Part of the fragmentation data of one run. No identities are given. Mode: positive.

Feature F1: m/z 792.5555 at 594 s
607.564 100
606.531 29
705.565 24
775.370 23
770.977 16
773.811 16
783.462 13
605.564 13
622.703 9
636.890 8
627.864 8
671.751 8
184.030 8
524.418 8

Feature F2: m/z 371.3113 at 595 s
195.033 100
116.966 60
105.032 26
111.043 26
268.260 23
129.053 18
101.058 16
205.098 11
191.083 10
138.991 9
285.006 8
268.946 7
233.092 4
128.951 4

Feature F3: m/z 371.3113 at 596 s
259.145 100
355.061 41
241.114 28
129.049 25
268.218 19
146.959 18
353.115 16
329.057 14
251.123 6
311.113 5
354.166 5
249.133 4
315.216 3
195.077 3

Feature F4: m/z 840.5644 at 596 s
207.995 100
655.557 25
633.569 23
120.964 15
105.072 7
571.541 6
457.023 6
138.104 6
579.978 6
782.528 6
353.316 6
316.323 5
766.890 5
586.678 5

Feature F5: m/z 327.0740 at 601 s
105.036 100
207.060 69
205.055 33
250.963 27
309.158 18
249.185 15
206.066 8
223.133 5
129.109 5
175.036 4
267.146 4
105.956 3
253.194 3
231.226 3

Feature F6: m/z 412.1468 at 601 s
351.131 100
209.093 12

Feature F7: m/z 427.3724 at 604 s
111.043 100
101.058 79
129.053 49
409.223 10
338.300 8
308.054 6
99.969 5
381.231 4
318.851 4
142.936 4
305.222 3
166.948 3
170.850 3

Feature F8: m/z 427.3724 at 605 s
269.146 100
287.209 24
367.088 17
128.960 15
410.182 6
409.155 5
396.171 4
111.050 3
141.100 2

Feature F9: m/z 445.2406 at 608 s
429.169 100
427.325 27
360.023 20
341.217 18
415.099 16
413.216 14
428.270 12
423.927 12
206.077 11
259.170 9
369.259 9
436.776 9
198.955 7
401.083 7

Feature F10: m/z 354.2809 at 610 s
175.052 100
103.043 89
337.231 57
336.264 11
310.104 4
269.100 2

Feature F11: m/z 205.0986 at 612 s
187.145 100
188.068 51
163.945 34
132.945 20
146.964 16
135.106 16
149.001 14
163.005 11
72.100 11
85.072 9
159.081 7
203.041 6

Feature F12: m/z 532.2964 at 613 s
514.267 100
145.996 28
515.328 15
128.059 9
523.711 8
387.307 8
487.267 6
497.349 5
447.145 3
472.029 3
474.322 2
501.817 2

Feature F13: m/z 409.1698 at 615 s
391.207 100
392.339 74
374.350 32
363.277 14
364.888 11
349.181 9
373.251 9
366.069 8
311.172 7
400.832 7
219.216 6
307.222 6
367.399 6
245.124 5

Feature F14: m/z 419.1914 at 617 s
275.086 100
127.115 61
293.143 30
401.121 22
148.998 15
402.108 11
358.976 10
410.239 5
297.085 5
317.171 5
375.961 5
387.302 5
361.135 4
345.254 3

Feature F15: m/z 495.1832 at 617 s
369.177 100
439.122 91
495.183 60
313.115 59
181.023 35
283.105 20
127.014 12
179.044 12
195.039 11
209.054 6
383.061 6
227.043 5
257.053 4
175.013 3

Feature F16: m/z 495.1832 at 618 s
439.102 100
369.157 17
478.293 16
477.143 8
313.127 4
438.486 3
440.002 3
437.198 2
486.476 2

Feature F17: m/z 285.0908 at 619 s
267.111 100
268.199 36
257.210 25
239.252 20
243.205 19
187.228 19
197.085 16
241.017 16
211.136 16
209.115 15
224.135 15
222.958 14
229.246 13
240.142 11

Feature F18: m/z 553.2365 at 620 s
535.167 100
495.214 99
536.202 77
493.101 54
523.254 46
547.652 44
489.939 32
509.227 29
449.035 27
526.871 27
517.252 25
463.869 21
496.219 17
515.266 15

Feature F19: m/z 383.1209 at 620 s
247.069 100
318.851 5
342.850 4
109.100 4
264.983 3
247.240 3
316.855 3
327.073 2

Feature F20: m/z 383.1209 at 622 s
247.028 100
261.035 48
365.080 17
263.113 8
323.168 5
366.257 3
355.293 3
324.872 2

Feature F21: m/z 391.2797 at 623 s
279.095 100
148.945 85
113.052 30
261.019 25
166.984 18
373.239 8
71.080 5

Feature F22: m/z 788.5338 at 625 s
603.623 100
788.538 22
729.143 13
770.467 13
690.666 10
638.552 10
295.711 7
771.578 6
753.532 6
184.054 6
779.210 5
698.194 5
756.382 5
731.121 4

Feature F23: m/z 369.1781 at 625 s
313.115 100
327.073 27
257.053 24
175.013 10
227.043 5
369.176 4
149.022 4
149.043 2

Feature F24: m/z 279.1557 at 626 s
105.032 100
149.021 90
261.217 45
109.100 33
123.115 32
95.084 31
121.100 25
179.033 24
223.118 23
135.115 21
243.208 21
137.131 18
137.094 16
255.909 15

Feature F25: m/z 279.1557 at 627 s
205.011 100
261.214 58
148.993 39
243.129 22
167.004 11
123.117 10
181.171 8
223.178 6
221.119 6
164.174 6
173.211 5
251.207 5
161.173 5
219.038 5

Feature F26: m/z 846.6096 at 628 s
661.727 100
759.589 25
564.244 13
639.762 10
562.360 8
679.613 7
605.632 6
829.261 5
843.396 5
810.083 5
305.141 4
824.372 4
524.474 3
837.566 3

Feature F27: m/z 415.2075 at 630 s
119.088 100
370.221 58
295.090 40
397.368 23
279.149 10
369.259 8
357.320 8
398.240 8
277.124 8
127.061 7
396.693 5
354.281 5
359.124 5
352.087 4

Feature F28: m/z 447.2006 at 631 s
447.200 100
353.183 49
391.138 25
165.029 9
297.121 6
241.059 4
335.076 1
161.070 1

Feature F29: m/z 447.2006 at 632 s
391.132 100
353.177 71
447.194 27
335.133 3
297.045 3
289.162 3
354.233 3
141.138 2
429.229 2

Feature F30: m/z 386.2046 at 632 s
105.032 100
128.951 11
297.237 9
313.114 9
325.116 7
293.788 6
157.997 6
107.041 6
142.830 5
257.904 5
214.165 5

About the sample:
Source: Homo sapiens
Mass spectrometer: LTQ Orbitrap Velos
Preparation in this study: MPLEx chloroform/methanol extraction of cell monolayers; lipid (organic) phase analysed by LC-MS/MS on an LTQ Orbitrap Velos, positive mode, C18 (HSST3) column.
This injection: method: lipidomics LC-MS/MS, positive mode, C18 column, LTQ Orbitrap Velos; strain: Calu-3; material: cultured lung cells, lipid extract; time: 0 h; extract: MPLEx chloroform/methanol, organic phase (lipids); treatment: pandemic H1N1 influenza virus (Cal04)
Project: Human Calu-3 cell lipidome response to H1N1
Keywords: omics, lipidomics, H7N9
Accession: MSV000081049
